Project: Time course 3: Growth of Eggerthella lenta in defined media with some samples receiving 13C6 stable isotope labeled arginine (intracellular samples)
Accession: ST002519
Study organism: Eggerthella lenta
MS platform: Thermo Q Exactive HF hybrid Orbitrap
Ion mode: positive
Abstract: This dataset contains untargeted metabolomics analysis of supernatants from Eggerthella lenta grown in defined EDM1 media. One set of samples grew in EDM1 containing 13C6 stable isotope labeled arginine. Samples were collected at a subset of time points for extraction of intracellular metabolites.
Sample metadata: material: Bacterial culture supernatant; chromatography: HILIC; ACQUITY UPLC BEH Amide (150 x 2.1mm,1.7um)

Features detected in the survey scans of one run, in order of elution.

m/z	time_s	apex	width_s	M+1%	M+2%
144.9502	148	3.6e4	19	-	-
184.5399	148	3.3e4	5	-	-
91.0417	148	2.7e4	4	-	-
272.2950	148	2.2e5	5	27	-
160.9730	148	1.2e5	112	-	-
182.9405	148	6.8e4	14	-	-
89.1074	148	3.9e4	7	-	-
155.1545	148	3.6e4	5	-	-
217.0977	149	4.6e4	3	-	-
215.0352	149	4.4e4	15	-	-
272.9029	149	4.0e4	8	-	-
320.8842	149	3.2e4	3	-	-
111.0554	149	3.1e4	15	-	-
151.1313	149	3.1e4	7	-	-
343.2120	150	4.7e4	8	-	-
336.3113	150	3.2e4	4	-	-
316.3211	150	6.7e4	2	-	-
112.0952	150	4.0e4	10	-	-
159.0265	150	3.4e4	5	-	-
171.1128	150	2.9e4	4	-	-
214.1439	151	1.7e5	9	-	-
97.9728	151	4.3e4	8	-	-
371.3161	151	4.2e4	4	-	-
206.0668	151	3.5e4	4	-	-
168.9199	151	3.2e4	6	-	-
121.0649	151	3.0e4	9	-	-
494.8125	151	2.8e4	7	-	-
355.9328	151	2.8e4	6	-	-
196.1901	153	4.9e4	7	-	-
141.9709	153	3.7e4	4	-	-
208.1699	153	4.6e4	14	-	-
151.0966	153	3.8e4	13	-	-
170.1543	153	3.8e4	8	-	-
363.7901	153	3.5e4	10	-	-
214.0478	154	4.7e4	7	-	-
177.9801	154	4.5e4	12	-	-
196.1592	154	2.0e5	9	-	-
214.0638	154	1.2e5	11	-	-
115.9642	154	1.1e5	11	-	-
246.2428	154	6.4e4	28	-	-
212.1649	154	6.2e4	37	-	-
187.9813	154	5.6e4	5	-	-
119.9753	154	4.8e4	21	-	-
194.1734	154	4.6e4	8	-	-
462.1465	154	3.4e4	7	-	-
193.1426	154	3.1e4	5	-	-
509.7207	154	2.9e4	6	-	-
198.1768	155	3.1e5	9	-	-
134.1177	155	2.2e5	81	-	-
141.9529	155	2.1e5	8	-	-
182.9757	155	2.0e5	24	-	-
214.1155	155	1.2e5	18	-	-
141.9896	155	8.5e4	14	-	-
213.9693	155	4.7e4	11	-	-
156.1498	155	4.1e4	6	-	-
186.1684	155	3.5e4	5	-	-
146.0965	155	3.3e4	5	-	-
114.1108	155	3.3e4	6	-	-
156.1385	155	3.0e4	3	-	-
309.8954	155	3.0e4	6	-	-
101.0711	155	2.8e4	8	-	-
542.7008	155	2.7e4	4	-	-
272.2949	155	1.8e5	5	-	-
215.1053	155	1.1e5	10	-	-
103.0867	155	9.0e4	68	-	-
214.9774	155	8.9e4	9	-	-
213.2073	155	8.6e4	11	-	-
214.0529	155	7.9e4	9	-	-
99.0554	155	5.6e4	67	-	-
337.1213	155	4.9e4	27	-	-
159.0267	155	4.9e4	30	-	-
117.0741	155	4.6e4	12	-	-
184.1336	155	4.6e4	21	-	-
214.2059	155	3.9e4	5	-	-
154.1228	155	3.8e4	2	-	-
437.7967	155	3.8e4	16	-	-
141.9521	156	1.9e5	6	-	-
140.9666	156	5.5e4	3	-	-
178.9905	156	3.0e4	5	-	-
213.1971	157	4.2e4	3	-	-
132.0658	157	2.7e4	5	-	-
196.1615	158	2.3e5	5	-	-
141.9525	158	2.0e5	20	-	-
144.9755	158	8.8e4	31	-	-
144.9766	158	6.8e4	6	-	-
277.8605	158	4.5e4	15	-	-
258.8860	158	4.1e4	20	-	-
200.1848	158	2.8e4	7	-	-
73.0890	158	2.7e4	5	-	-
88.0774	158	3.6e4	5	-	-
89.5068	159	1.6e5	28	-	-
99.0136	159	7.0e4	10	-	-
268.1392	159	5.3e4	4	-	-
179.0642	159	4.9e4	13	-	-
155.1544	159	3.9e4	11	-	-
336.3111	159	3.8e4	8	-	-
145.0143	159	3.4e4	26	-	-
203.1255	159	3.7e4	11	-	-
100.0393	159	3.7e4	19	-	-
320.8845	159	2.8e4	22	-	-
214.0572	160	1.2e5	2	-	-
193.1056	161	5.1e4	11	-	-
145.1053	161	5.0e4	77	-	-
248.8630	161	5.0e4	13	-	-
90.5070	161	4.2e4	5	-	-
171.1128	161	4.0e4	12	-	-
99.9481	161	3.8e4	24	-	-
156.1385	161	3.7e4	6	-	-
165.1137	161	2.8e4	5	-	-
183.9847	161	1.2e5	7	-	-
197.1678	161	9.9e4	19	-	-
74.0853	161	6.8e4	4	-	-
371.3159	161	4.0e4	40	-	-
309.8953	161	3.6e4	7	-	-
432.2387	161	3.0e4	4	-	-
214.0603	162	8.3e4	12	-	-
140.9667	162	6.3e4	10	-	-
99.0135	162	5.4e4	5	-	-
181.0150	162	5.0e4	12	-	-
100.0781	162	4.8e4	4	-	-
221.9938	162	4.7e4	12	-	-
214.1527	162	4.4e4	8	-	-
99.0999	162	4.1e4	18	-	-
146.0965	162	3.9e4	5	-	-
214.1345	162	3.8e4	9	-	-
200.2371	162	1.1e5	8	-	-
157.1701	162	8.5e4	11	-	-
97.0397	162	4.6e4	35	-	-
154.9669	162	4.1e4	19	-	-
214.1224	163	8.6e4	4	-	-
99.9690	163	4.9e4	2	-	-
78.0422	163	4.7e4	12	-	-
215.0355	163	4.0e4	7	-	-
206.0668	163	3.5e4	6	-	-
168.9198	163	3.4e4	6	-	-
156.1498	163	3.2e4	18	-	-
437.1784	163	3.1e4	8	-	-
214.1444	164	2.5e5	6	-	-
434.8217	164	4.8e4	23	-	-
196.1486	164	3.3e4	4	-	-
245.2666	165	1.8e5	6	-	-
99.0135	165	6.1e4	6	-	-
494.8119	165	2.8e4	5	-	-
214.0618	165	9.1e4	8	-	-
214.1190	165	8.7e4	13	-	-
148.0983	166	2.8e4	4	-	-
144.9506	166	2.8e4	6	-	-
197.9800	166	3.5e4	7	-	-
176.9598	166	2.9e4	14	-	-
127.1230	166	2.8e4	7	-	-
97.9325	166	2.8e4	3	-	-
214.1476	167	3.2e5	35	12	-
215.1050	167	1.2e5	8	-	-
74.1084	167	7.9e4	10	-	-
141.9900	167	6.7e4	8	-	-
182.9694	167	5.8e4	18	-	-
213.9744	167	5.1e4	40	-	-
208.1698	167	5.1e4	15	-	-
355.8766	167	4.8e4	17	-	-
228.0083	167	4.6e4	4	-	-
336.3113	167	4.0e4	9	-	-
88.0216	167	3.7e4	10	-	-
89.0711	167	3.5e4	4	-	-
314.0144	167	3.4e4	9	-	-
390.7971	167	3.3e4	4	-	-
139.9926	167	2.6e4	4	-	-
214.0705	168	3.2e5	6	-	-
214.1121	168	2.3e5	8	-	-
101.0713	168	3.2e4	17	-	-
121.0649	168	2.9e4	9	-	-
145.9893	168	2.8e4	4	-	-
161.9735	168	2.7e4	5	-	-
214.9721	168	1.3e5	6	-	-
213.2127	168	1.2e5	7	-	-
196.1526	168	7.0e4	5	-	-
300.2022	168	3.7e4	4	-	-
96.9610	169	1.1e5	6	-	-
214.0498	169	5.8e4	5	-	-
140.9665	169	4.7e4	3	-	-
182.9382	169	4.5e4	8	-	-
438.3791	169	3.9e4	22	-	-
198.1597	169	3.5e4	7	-	-
117.0741	169	4.4e4	34	-	-
200.0745	170	4.0e4	30	-	-
214.0307	171	2.6e5	8	-	-
198.1768	171	2.5e5	4	-	-
214.1506	171	1.8e5	6	-	-
462.1466	171	4.4e4	9	-	-
363.7898	171	4.2e4	6	-	-
182.1538	171	3.7e4	25	-	-
143.9810	171	8.3e4	30	-	-
214.1307	171	7.2e4	10	-	-
239.1493	171	6.7e4	9	-	-
277.8603	171	5.5e4	55	-	-
99.9692	171	5.1e4	9	-	-
214.2114	171	4.1e4	20	-	-
156.1384	171	3.0e4	6	-	-
129.1023	172	1.3e5	99	-	-
196.1835	172	8.1e4	11	-	-
223.0543	172	5.8e4	41	-	-
141.9288	172	5.7e4	9	-	-
140.9667	172	5.4e4	8	-	-
152.0475	172	4.6e4	23	-	-
151.0966	172	3.9e4	4	-	-
199.0008	172	3.8e4	4	-	-
93.0403	172	3.6e4	8	-	-
128.9631	172	3.3e4	7	-	-
651.6797	172	2.8e4	7	-	-
170.1540	172	2.8e4	16	-	-
196.1804	172	2.3e5	49	-	-
96.9610	172	1.2e5	18	-	-
198.1961	172	1.1e5	16	-	-
198.1948	172	7.9e4	12	-	-
197.1681	172	7.7e4	13	-	-
136.0217	172	6.5e4	30	-	-
217.0980	172	6.3e4	44	-	-
177.9802	172	4.5e4	3	-	-
218.0911	172	4.5e4	31	-	-
106.0499	172	4.4e4	8	-	-
154.1227	172	3.9e4	21	-	-
165.1137	172	3.4e4	12	-	-
148.0982	172	2.8e4	6	-	-
218.2119	173	1.6e5	8	-	-
214.1156	173	1.1e5	5	-	-
146.9873	173	4.4e4	9	-	-
158.1654	173	3.3e4	7	-	-
214.0454	174	5.0e4	5	-	-
214.0532	174	4.6e4	4	-	-
73.0890	174	2.6e4	8	-	-
213.2071	174	6.8e4	10	-	-
214.2046	174	5.5e4	20	-	-
99.0130	174	5.3e4	13	-	-
183.9621	174	3.3e4	5	-	-
99.9688	175	4.4e4	5	-	-
432.2383	175	3.6e4	15	-	-
221.2020	175	3.3e4	11	-	-
196.9434	175	3.1e4	2	-	-
198.1342	175	2.7e4	3	-	-
214.0568	175	7.2e4	14	-	-
144.9757	175	7.0e4	12	-	-
437.7967	175	3.9e4	32	-	-
214.1329	176	4.3e4	3	-	-
98.5140	176	3.1e4	5	-	-
183.9840	177	6.4e4	3	-	-
74.1011	178	4.9e4	9	-	-
173.1283	178	3.2e4	8	-	-
215.1515	178	3.0e4	9	-	-
198.1768	178	2.4e5	4	-	-
196.1560	178	8.9e4	7	-	-
99.0137	178	5.7e4	4	-	-
225.2048	179	3.9e4	8	-	-
184.5399	179	5.6e4	23	-	-
177.9801	179	4.6e4	11	-	-
97.9726	179	3.9e4	3	-	-
200.1848	179	3.7e4	6	-	-
214.0334	180	3.1e5	10	16	-
215.1053	180	9.8e4	8	-	-
74.0846	180	8.3e4	27	-	-
110.5218	180	4.9e4	32	-	-
196.2227	180	4.8e4	6	-	-
309.8954	180	4.7e4	19	-	-
218.0911	180	4.7e4	80	-	-
179.0642	180	4.6e4	13	-	-
99.9481	180	4.5e4	3	-	-
366.7983	180	4.3e4	16	-	-
195.9936	180	4.1e4	10	-	-
88.0216	180	4.0e4	3	-	-
141.9912	180	4.0e4	7	-	-
171.1128	180	3.4e4	18	-	-
170.1542	181	3.1e4	5	-	-
74.1082	181	7.4e4	17	-	-
155.1545	181	3.8e4	9	-	-
198.2360	181	3.1e4	10	-	-
148.0982	181	2.7e4	3	-	-
214.1500	182	2.2e5	9	-	-
99.9692	182	6.8e4	6	-	-
140.9667	182	5.4e4	4	-	-
77.9988	182	4.6e4	16	-	-
449.8144	182	4.3e4	9	-	-
100.0394	182	4.0e4	8	-	-
119.0715	182	3.6e4	12	-	-
128.9632	182	3.6e4	6	-	-
90.5071	182	3.7e4	15	-	-
198.1961	183	7.8e4	6	-	-
144.9771	183	5.7e4	4	-	-
60.0640	183	3.1e4	6	-	-
123.9645	183	2.0e5	85	-	-
74.0941	183	1.4e5	13	-	-
332.9112	183	1.0e5	3	-	-
99.0136	183	7.3e4	8	-	-
144.9759	183	6.6e4	9	-	-
141.9285	183	6.1e4	6	-	-
219.0481	183	5.1e4	54	-	-
109.0225	183	4.4e4	9	-	-
140.9664	183	4.0e4	3	-	-
432.8232	183	3.8e4	6	-	-
245.1142	183	3.8e4	4	-	-
182.0220	183	2.8e4	5	-	-
182.9764	184	1.8e5	58	-	-
228.0082	184	4.2e4	7	-	-
98.0137	184	3.3e4	16	-	-
151.0967	184	3.3e4	7	-	-
156.1497	184	2.7e4	3	-	-
198.1769	185	3.0e5	11	-	-
182.9777	185	1.9e5	10	-	-
214.0604	185	7.7e4	8	-	-
214.1225	185	7.7e4	5	-	-
109.0762	185	6.0e4	21	-	-
331.9164	185	4.9e4	16	-	-
88.0214	185	3.7e4	7	-	-
300.2021	185	3.6e4	13	-	-
248.8628	185	3.4e4	12	-	-
179.0642	185	3.4e4	4	-	-
156.1386	185	3.2e4	8	-	-
210.1848	185	3.1e4	7	-	-
119.0816	185	2.7e4	6	-	-
197.1686	185	9.3e4	17	-	-
214.0568	185	5.0e4	4	-	-
99.9691	185	5.0e4	3	-	-
187.9813	185	4.7e4	5	-	-
176.1439	185	4.3e4	5	-	-
111.0554	185	3.4e4	22	-	-
288.2901	185	2.9e4	4	-	-
438.3793	186	4.5e4	11	-	-
214.1442	186	2.0e5	6	-	-
140.9667	186	5.7e4	4	-	-
394.3527	186	5.1e4	18	-	-
343.2120	186	4.9e4	25	-	-
241.2281	186	4.5e4	35	-	-
181.0150	186	3.7e4	15	-	-
142.0039	187	1.5e5	16	-	-
314.0146	187	2.9e4	5	-	-
203.1255	187	2.6e4	4	-	-
209.1838	188	5.2e4	15	-	-
78.0422	188	5.0e4	24	-	-
197.1679	188	1.0e5	26	-	-
99.0136	188	5.4e4	5	-	-
214.1121	189	2.4e5	14	-	-
214.0638	189	1.3e5	6	-	-
141.9896	189	6.9e4	26	-	-
214.1339	189	5.3e4	16	-	-
214.0419	189	4.9e4	3	-	-
196.1896	189	4.2e4	4	-	-
304.9023	189	2.9e4	6	-	-
437.1787	189	2.7e4	8	-	-
230.2475	189	4.5e4	12	-	-
183.9818	189	3.9e4	7	-	-
302.9161	189	3.8e4	5	-	-
363.7898	189	3.8e4	9	-	-
161.9735	189	3.7e4	15	-	-
151.0966	189	3.3e4	8	-	-
404.3008	189	3.2e4	10	-	-
312.1654	189	3.0e4	8	-	-
214.1190	190	8.4e4	14	-	-
337.1212	190	3.6e4	8	-	-
214.2047	190	3.6e4	4	-	-
214.2102	190	3.5e4	4	-	-
74.9376	190	3.1e4	5	-	-
142.4353	190	2.9e4	4	-	-
96.9610	190	1.1e5	11	-	-
153.1388	190	4.5e4	8	-	-
536.1661	190	4.0e4	4	-	-
196.9438	190	3.7e4	9	-	-
99.0917	190	3.0e4	11	-	-
320.8844	190	2.8e4	12	-	-
112.1122	191	8.4e4	24	-	-
198.1955	191	8.3e4	10	-	-
87.0999	191	6.7e4	3	-	-
99.9692	191	5.3e4	6	-	-
140.9667	191	5.0e4	6	-	-
194.1180	191	4.9e4	26	-	-
258.8861	191	4.8e4	16	-	-
168.9198	191	4.2e4	21	-	-
158.1654	191	3.7e4	17	-	-
336.3115	191	3.4e4	18	-	-
170.1544	191	3.1e4	10	-	-
139.9925	191	3.0e4	7	-	-
215.1047	192	9.5e4	12	-	-
99.0136	192	6.6e4	4	-	-
184.1336	192	4.3e4	36	-	-
145.0143	192	2.8e4	7	-	-
88.9685	192	2.7e4	11	-	-
77.9988	192	5.6e4	9	-	-
214.0485	193	7.6e4	11	-	-
196.1525	193	6.3e4	14	-	-
182.9977	193	6.1e4	16	-	-
239.1494	193	5.1e4	36	-	-
187.1439	193	4.2e4	3	-	-
146.0965	193	4.1e4	49	-	-
135.1018	193	3.9e4	69	-	-
198.1343	193	3.6e4	16	-	-
114.9353	193	3.3e4	7	-	-
156.1498	193	3.2e4	14	-	-
173.1284	193	2.8e4	8	-	-
87.0041	193	7.1e4	7	-	-
103.1311	193	4.9e4	36	-	-
89.1074	193	3.2e4	16	-	-
198.1768	194	2.5e5	5	-	-
196.1559	194	9.3e4	8	-	-
106.0500	194	4.9e4	7	-	-
